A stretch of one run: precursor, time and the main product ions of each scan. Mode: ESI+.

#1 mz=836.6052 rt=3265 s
184.0178:100 185.0069:28 186.0110:10 262.1230:8 651.6500:15 749.7781:4 754.7200:7

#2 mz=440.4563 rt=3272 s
151.1489:11 152.1800:5 153.0555:12 166.0000:9 177.0813:8 191.1442:13 249.2504:11 266.1805:6 304.3741:8 327.2722:6 338.3748:19 344.4277:6 352.4254:31 376.2831:16 384.6882:41 410.6914:8 411.4554:11 423.4433:100

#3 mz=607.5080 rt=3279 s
279.2957:15 495.3823:15 551.4540:100

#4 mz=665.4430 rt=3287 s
184.0731:100 185.0762:13 232.0370:4 260.2684:4 309.2727:4 317.9309:4 321.0940:5 334.8257:4 389.1023:4 395.2614:7 396.2672:7 496.2632:7 553.3344:10 568.1871:5 585.5095:5 609.4040:13 648.5482:16

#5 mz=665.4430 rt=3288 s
184.1391:30 185.2046:8 193.1075:5 194.0530:4 336.1823:5 438.4906:8 531.6055:4 553.5718:9 577.5613:7 593.9197:6 608.5925:14 609.6057:87 630.5828:54 647.0082:11 647.7241:100 648.6506:68 649.8421:8 656.9713:7

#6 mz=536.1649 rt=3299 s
147.0656:10 149.0448:59 167.0554:10 221.0844:14 223.0637:12 225.0430:4 239.0951:6 281.0511:100 299.0617:93 326.9658:11 341.0176:15 344.9765:22 359.0286:16 415.0368:61

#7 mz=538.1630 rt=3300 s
147.0656:16 149.0448:97 151.0416:25 167.0553:14 221.0844:18 281.0511:84 282.0514:42 283.0482:94 299.0616:77 300.0619:42 301.0589:90 328.9631:15 343.0153:17 346.9738:30 361.0259:20 415.0358:14 416.0368:19 417.0349:100

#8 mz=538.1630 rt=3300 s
281.1107:11 282.1128:5 283.0992:14 299.0498:5 301.0918:5 504.4264:5 505.2269:50 520.2863:9 521.2459:100

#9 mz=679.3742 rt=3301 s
184.0584:5 305.3390:23 322.0648:47 323.3706:100 555.6476:4 661.7809:20 662.4780:54

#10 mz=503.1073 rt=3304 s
147.0656:17 149.0448:100 167.0554:17 221.0843:22 239.0950:9 281.0510:72 299.0616:66 326.9658:22 341.0177:16 344.9763:43 359.0284:17 415.0366:35

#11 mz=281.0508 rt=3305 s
127.1528:10 135.1603:12 197.0791:17 254.9344:7 263.2563:100 265.1541:8 266.1266:17

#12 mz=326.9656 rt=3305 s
311.9405:2 326.9653:100

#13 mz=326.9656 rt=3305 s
113.0720:10 117.0624:13 133.0910:13 177.1966:37 183.0557:27 226.2843:18 227.1015:7 251.0886:100 266.2670:11 267.0163:46 268.3131:32 291.2780:23 308.3557:49 310.3518:48

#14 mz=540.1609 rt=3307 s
149.0447:70 150.0439:16 151.0415:53 281.0510:27 282.0516:29 283.0484:99 284.0485:33 285.0457:46 299.0616:31 300.0622:26 301.0589:100 302.0593:34 303.0559:38 346.9738:20 348.9718:18 417.0352:29 418.0341:24 419.0325:89

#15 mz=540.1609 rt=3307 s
283.1241:11 284.0882:4 285.1582:6 301.2072:4 507.2335:51 523.1975:100

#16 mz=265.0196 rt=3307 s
112.1098:51 132.1302:90 133.1528:100 147.0898:75 201.1956:33 222.1150:21 246.2799:45

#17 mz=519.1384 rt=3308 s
147.0654:18 149.0447:89 167.0556:15 221.0841:15 223.0636:6 225.0430:14 239.0936:7 281.0508:100 283.0314:6 299.0615:95 326.9651:20 341.0184:7 344.9765:38 359.0274:11 415.0348:8

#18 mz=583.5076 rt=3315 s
185.0910:5 201.1100:5 203.2445:7 261.2623:5 267.2606:8 269.2240:17 271.2355:6 277.2364:6 279.2627:100 285.2725:12 287.3137:6 491.5091:16 527.5139:6 547.6392:5 565.6416:32

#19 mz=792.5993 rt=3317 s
184.0279:31 607.6732:12 651.6250:100

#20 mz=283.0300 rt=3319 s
137.0074:63 159.1662:62 243.1258:49 252.2669:100 264.2688:89

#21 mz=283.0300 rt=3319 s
129.0214:5 133.1205:11 136.1045:8 137.0712:6 167.0671:6 177.1141:11 195.0657:8 197.0832:6 199.2107:9 211.0916:5 223.1796:4 227.1964:9 237.2469:13 241.0232:11 247.3036:7 252.2831:4 265.3015:100 266.2780:16

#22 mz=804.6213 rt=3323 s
184.0732:100 605.5488:5 619.5657:12 621.4844:12 745.4768:6

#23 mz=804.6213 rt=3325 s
184.0278:14 605.6865:28 619.7145:100 621.6182:10 663.7411:6 745.6468:36 746.7099:76

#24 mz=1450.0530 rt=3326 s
361.2921:16 362.3557:10 364.2543:37 365.2699:24 583.5215:6 584.6061:13 692.7307:34 706.6852:9 724.5729:56 725.5837:100 726.6200:60 733.7499:5 746.7054:8 758.6281:28 772.7776:6 946.8816:6 947.8569:16 948.9209:17

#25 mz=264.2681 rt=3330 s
81.0831:12 82.0476:33 121.1149:27 132.0998:100 135.1028:22 142.1571:17 150.1504:12 161.1208:7 172.0973:11 207.2510:7 244.9941:5 247.1607:48

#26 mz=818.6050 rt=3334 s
183.9827:100 633.6472:5 677.6617:19 759.5992:12

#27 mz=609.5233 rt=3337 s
161.1065:8 171.1489:7 199.1190:8 201.1108:10 203.1926:9 269.2210:21 271.3365:7 279.2904:100 285.3067:12 287.2921:17 303.3459:8 305.2966:65 355.0667:22 517.5757:21 535.5972:11 573.6422:9 591.6380:63 592.5476:9

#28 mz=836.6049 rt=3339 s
183.9810:100 184.9896:25 185.9775:6 651.5782:14 754.6345:4 777.7047:6

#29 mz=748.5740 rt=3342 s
184.0731:100 185.0767:24 186.0775:9 607.5027:4 705.4814:11

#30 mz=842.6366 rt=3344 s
146.9814:6 184.0732:100 657.5805:34 659.5303:8 783.5211:11

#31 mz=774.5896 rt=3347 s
184.0475:100 185.0373:19 186.0230:5 390.4265:5 650.6605:4 730.6533:22 731.6224:12

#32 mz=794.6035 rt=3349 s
184.0365:100 185.0183:13 611.6640:20 735.6324:70

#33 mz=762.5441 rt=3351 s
184.0159:64 185.0045:14 186.0148:5 378.3392:100 385.3157:40 577.6447:10 744.6617:15

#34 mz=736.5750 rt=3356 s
124.9998:7 184.0734:100 185.0768:25 186.0776:10

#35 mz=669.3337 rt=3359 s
277.2356:14 295.2630:100 340.0052:41 650.9027:5 652.2587:82

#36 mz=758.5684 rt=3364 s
184.0232:100 574.6010:11 575.5958:4 697.6566:7 698.6103:69 699.5909:22

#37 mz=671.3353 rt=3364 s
277.3000:9 278.3168:6 295.3363:81 296.3006:30 297.2855:30 340.0324:17 341.0640:4 342.0623:22 652.8266:5 654.2604:100

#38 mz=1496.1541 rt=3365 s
98.9839:4 124.9997:12 184.0733:100 185.0768:15 186.0776:4

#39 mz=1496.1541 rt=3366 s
734.6750:58 735.6649:93 736.6547:43 748.6779:9 749.6715:12 750.7427:6 760.6724:60 761.6752:100 762.6661:53 774.6842:7 775.7321:13 776.7283:7 918.7354:5 944.7625:6 1437.1339:9

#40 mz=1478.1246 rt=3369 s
718.6768:100 732.7525:11 734.6980:9 744.7509:12 760.7216:69 774.7230:11 943.7218:7 1419.2588:6

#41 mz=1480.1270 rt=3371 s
718.6885:66 719.6895:100 720.6951:55 732.6636:10 733.6940:12 734.6677:33 735.6912:6 744.6521:8 745.7390:12 746.6918:32 760.6479:45 761.6639:65 762.7441:39 774.7537:9 775.6968:12 776.7181:7 944.7700:7 1421.2245:10

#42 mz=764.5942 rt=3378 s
124.9996:4 184.0732:100 185.0767:43 186.0775:42 187.0810:9

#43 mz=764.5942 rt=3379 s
184.0271:100 185.0126:47 185.9998:46 187.0063:9 705.6952:4

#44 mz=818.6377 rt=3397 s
183.9925:100 552.4850:7 633.7207:70 677.6359:76 758.7940:4 759.6518:39 760.7125:95 801.2425:4

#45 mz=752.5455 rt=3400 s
359.3495:10 360.3076:12 361.3814:9 363.4144:5 364.3443:59 365.3381:69 366.3436:38 387.3176:15 388.3657:28 389.3642:25 390.3243:13 391.3495:7 392.3543:35 393.3604:49 394.3708:26 611.0810:6 611.6915:100 734.6861:36

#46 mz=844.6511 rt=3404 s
184.0068:9 659.6143:100 703.6342:43 784.7102:6 785.6541:26 786.7507:56 826.8585:8

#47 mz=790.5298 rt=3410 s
184.0303:65 185.0175:23 186.0186:16 605.6436:12 649.6275:100 667.6392:6 731.6547:6 747.6021:93

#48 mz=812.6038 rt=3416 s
184.0092:100 185.0102:20 751.6920:5 752.6750:16 753.7381:4

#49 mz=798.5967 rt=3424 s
184.0162:100 656.6863:7 657.7631:8 739.6439:34 755.6320:12

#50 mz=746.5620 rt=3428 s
184.0663:54 603.6996:10 604.7872:23 605.6951:100

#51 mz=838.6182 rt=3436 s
183.9893:100 184.9822:23 185.9933:7 262.1537:8 653.7051:41 756.7252:4 761.6171:11 779.7451:10 791.7280:12

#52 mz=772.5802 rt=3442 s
183.9994:76 603.6508:5 629.6922:12 630.7034:33 631.6918:100 712.6626:4 713.6285:5 729.6144:4

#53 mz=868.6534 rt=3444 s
184.0732:100 207.9993:6 504.3448:19 683.5967:17 685.4146:34

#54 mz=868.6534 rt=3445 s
504.5210:8 683.8063:100 685.6885:9 808.7595:8 809.7323:11 810.7689:41

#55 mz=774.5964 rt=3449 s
184.0283:80 386.3121:6 390.3431:7 633.6656:14 649.7150:7 650.6858:8 651.6837:9 731.6247:100

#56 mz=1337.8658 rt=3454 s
409.4424:25 630.7756:49 750.6739:20 762.9384:20 786.5858:58 954.7872:70 970.8333:88 972.0405:56 1055.8783:45 1117.0913:56 1132.9825:26 1133.8845:100 1134.9222:35 1176.1176:30 1217.7899:21 1248.1747:25 1267.2896:37 1319.9128:26

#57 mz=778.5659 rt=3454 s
91.0534:6 95.0845:5 146.9827:5 184.0732:26 283.2640:18 294.3145:8 295.3192:9 311.2938:19 385.2732:48 386.2764:100 387.2795:65 389.3048:49 390.2774:10 392.2926:13 393.2957:15 394.2977:9 637.5123:5 778.5657:10

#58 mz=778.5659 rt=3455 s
385.2999:24 386.3180:37 387.2896:22 389.3260:14 390.3192:36 392.3419:71 393.3271:100 394.3102:45 637.6949:6 759.7460:16 760.6872:36

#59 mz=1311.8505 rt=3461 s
552.8414:26 604.8000:100 622.8068:19 624.7999:20 760.8336:57 768.4255:19 786.7852:29 927.8636:20 928.9041:37 946.9044:32 971.7618:31 1047.8647:26 1091.0795:52 1108.8881:24 1150.0596:55 1209.1591:22 1218.9558:32 1293.6421:37

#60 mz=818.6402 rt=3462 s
184.0089:26 633.7117:100 677.7081:5 759.6650:13 760.7925:16

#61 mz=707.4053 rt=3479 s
184.0025:84 184.9904:6 322.0292:38 333.3458:33 351.3570:100 689.8022:12 690.5140:25

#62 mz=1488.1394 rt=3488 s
367.0796:7 524.5862:11 703.6859:18 719.6531:35 758.7013:8 761.7955:12 770.7373:14 771.5951:9 786.6569:100 787.5336:21 788.7749:8 871.6938:5 911.7637:7 912.5131:15 927.8032:6 928.8225:5 968.7644:7 1096.8945:5

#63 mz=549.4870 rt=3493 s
135.0898:4 211.1505:11 219.2548:5 237.2199:15 239.2010:8 247.2084:6 264.2545:100 265.2398:52 282.2602:9 284.3364:4 285.2527:6 313.2830:9 321.2652:5 518.6001:11 519.6002:7 530.5988:67 531.5984:45

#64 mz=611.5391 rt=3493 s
149.0453:45 221.0851:58 222.0857:28 239.0957:21 266.9999:16 281.0520:29 282.0525:21 285.0103:55 286.0104:36 287.0074:16 299.0626:27 300.0629:19 355.0712:83 356.0713:100 357.0685:47 400.9858:15 401.9861:24 402.9839:13

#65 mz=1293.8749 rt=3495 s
586.7532:75 604.8017:100 662.8335:19 690.4689:8 691.8651:14 766.9365:14 828.0704:7 832.7317:6 846.9255:10 928.8852:69 1040.8446:10 1080.1108:20 1091.0223:50 1145.4774:8 1215.9926:5 1223.1123:20 1251.1930:5 1276.3784:29

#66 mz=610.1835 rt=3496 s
149.0448:16 221.0843:29 239.0950:12 266.9989:7 281.0511:17 285.0096:25 299.0618:16 344.9768:4 355.0700:100 400.9846:14 415.0368:10 418.9951:6

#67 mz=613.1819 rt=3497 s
149.0447:30 221.0842:36 222.0848:21 223.0807:18 281.0508:14 282.0513:14 283.0484:13 285.0095:20 286.0093:19 287.0067:22 300.0616:13 301.0591:15 355.0699:46 356.0702:79 357.0674:100 358.0677:82 402.9823:16 403.9825:15

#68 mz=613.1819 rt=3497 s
355.1821:47 356.1816:66 357.1656:100 358.1547:65 373.2102:6 580.2484:7 595.0257:4

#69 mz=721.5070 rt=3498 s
146.9815:6 184.0732:100 185.0770:24 186.0775:9 495.2688:7 551.3288:10 607.3881:5

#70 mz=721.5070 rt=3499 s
183.9867:100 185.0412:22 186.0486:12 579.6083:9 580.5639:47 581.6625:7 597.6163:9 599.5803:15 606.6234:8 607.6389:14 663.6199:98 664.5565:10 703.7200:11 704.6896:13 705.6876:6

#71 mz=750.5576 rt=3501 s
184.0613:100 185.0520:17 186.1144:4 359.3671:5 364.3435:32 387.4564:13 390.3575:22 392.3677:14 412.3193:5 609.7501:12 625.6569:19 626.7743:19 663.5930:17 707.7125:54 732.7264:14

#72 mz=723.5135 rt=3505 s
577.7112:7 599.5925:75 607.4048:7 608.5399:13 625.7018:8 663.5768:33 664.5958:100

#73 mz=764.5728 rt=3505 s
184.0089:100 185.0226:32 186.0186:32 187.0594:7 236.2908:12 264.2800:20 378.2784:58 387.4379:16 404.3986:6 579.6520:22 584.6849:53 586.6998:10 602.6119:17 623.7006:12 663.6014:10 664.5148:15 665.5673:13 746.6680:10

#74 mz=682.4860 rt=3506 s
264.3040:8 311.3748:11 354.3080:8 379.4281:7 411.4243:12 426.4798:8 493.5674:9 535.4160:19 536.6472:10 562.6243:12 587.5881:7 646.8106:8 647.5138:11 664.0803:18 664.8326:73 665.4877:100 666.7809:6 682.4771:12

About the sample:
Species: Homo sapiens
Instrument: LTQ Orbitrap Velos
Run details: method: lipidomics LC-MS/MS, positive mode, HSS T3, LTQ Orbitrap Velos; time: 48 h; material: primary lung fibroblasts; treatment: icMERS-CoV infection
Title: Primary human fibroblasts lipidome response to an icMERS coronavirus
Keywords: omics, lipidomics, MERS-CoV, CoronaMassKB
